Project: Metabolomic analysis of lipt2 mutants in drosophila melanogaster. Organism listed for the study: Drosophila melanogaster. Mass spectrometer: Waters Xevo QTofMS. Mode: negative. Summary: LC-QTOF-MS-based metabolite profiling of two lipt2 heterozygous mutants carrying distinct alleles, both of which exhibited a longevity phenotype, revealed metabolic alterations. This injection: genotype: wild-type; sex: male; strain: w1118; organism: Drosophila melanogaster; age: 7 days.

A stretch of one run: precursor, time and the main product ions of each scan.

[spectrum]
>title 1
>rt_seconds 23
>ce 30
59.0147=23
93.0485=19
110.0734=32
127.0035=8
131.0845=8
137.0369=11
141.0184=51
154.0621=100
155.0658=8
156.9917=19
173.1085=8
176.0450=11
192.0182=14
201.0284=38
236.0574=27
274.0229=13
283.0326=7
299.0117=8

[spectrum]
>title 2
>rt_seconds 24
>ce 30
59.0169=18
81.0480=8
88.0448=11
93.0461=16
110.0747=55
124.0069=14
137.0392=12
141.0191=27
145.0632=8
152.0859=6
154.0638=100
155.0644=7
156.9929=12
176.0448=13
192.0167=8
201.0306=16
236.0591=11
252.0428=5

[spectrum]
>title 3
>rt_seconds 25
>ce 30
59.0177=15
71.0154=8
74.0278=8
79.9582=18
88.0413=27
89.0251=10
93.0465=19
104.0347=11
110.0725=26
124.0080=93
126.0046=7
127.0537=11
137.0374=9
141.0171=7
145.0633=44
154.0634=100
156.9939=7
376.1031=15

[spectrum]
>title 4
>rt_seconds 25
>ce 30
59.0131=8
71.0145=14
79.9588=16
88.0426=11
89.0246=7
101.0239=9
104.0371=11
113.0295=7
124.0093=100
127.0524=11
140.0137=6
145.0632=31
154.0627=26
315.0513=6
341.1135=8
376.1057=54
377.1107=8
466.1262=11

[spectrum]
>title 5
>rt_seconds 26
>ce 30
59.0153=6
71.0152=10
79.9585=10
88.0432=7
89.0260=9
101.0266=10
104.0373=7
118.0544=6
124.0083=100
140.0146=7
145.0650=28
154.0636=13
179.0596=7
315.0538=9
341.1098=14
376.1038=87
377.1090=9
466.1273=28

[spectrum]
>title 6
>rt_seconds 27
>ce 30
71.0145=11
79.9589=7
89.0248=9
101.0267=10
113.0261=6
114.0585=7
124.0089=73
126.0057=5
145.0650=21
154.0641=7
179.0586=7
315.0537=9
341.1106=20
376.1049=100
377.1093=12
466.1286=25
467.1384=5
718.2269=12

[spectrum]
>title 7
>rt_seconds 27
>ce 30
59.0149=6
71.0150=11
78.9596=5
79.9592=7
89.0254=9
101.0264=10
114.0577=10
118.0521=5
124.0087=59
140.0136=5
145.0639=20
179.0579=8
315.0569=11
341.1118=23
376.1051=100
377.1055=15
466.1271=27
718.2212=12

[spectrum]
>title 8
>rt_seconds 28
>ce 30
59.0146=5
71.0154=7
78.9609=7
79.9581=6
89.0272=8
101.0262=8
114.0574=16
124.0090=52
140.0125=8
145.0632=17
161.0478=5
179.0586=8
315.0503=10
341.1130=26
376.1058=100
377.1075=14
466.1276=25
718.2256=14

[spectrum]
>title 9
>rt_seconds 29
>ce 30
59.0152=6
71.0155=10
78.9608=14
89.0243=8
101.0274=9
114.0586=15
124.0102=43
140.0134=16
145.0621=17
161.0467=6
179.0557=8
315.0514=10
341.1124=30
376.1046=100
377.1134=14
466.1319=17
482.1302=6
718.2228=11

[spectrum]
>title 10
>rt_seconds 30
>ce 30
59.0160=6
71.0146=9
78.9603=23
79.9591=6
89.0248=8
101.0252=9
114.0565=16
124.0091=36
140.0118=25
145.0619=13
179.0576=12
315.0475=8
341.1103=34
376.1042=100
377.1075=13
466.1295=15
482.1316=12
718.2288=8

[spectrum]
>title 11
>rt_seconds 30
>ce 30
59.0171=8
71.0147=11
78.9607=35
89.0252=8
101.0252=10
114.0561=17
124.0090=34
140.0145=36
145.0636=15
168.0448=8
179.0585=12
315.0535=11
341.1095=33
376.1042=100
377.1088=16
466.1283=11
482.1286=17
718.2077=8

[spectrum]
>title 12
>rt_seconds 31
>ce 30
59.0145=10
71.0154=10
78.9603=38
89.0232=8
101.0270=8
114.0569=16
124.0075=28
140.0122=39
145.0651=10
168.0414=9
179.0585=16
315.0514=11
341.1093=33
376.1059=100
377.1064=15
466.1267=10
482.1337=16
718.2271=7
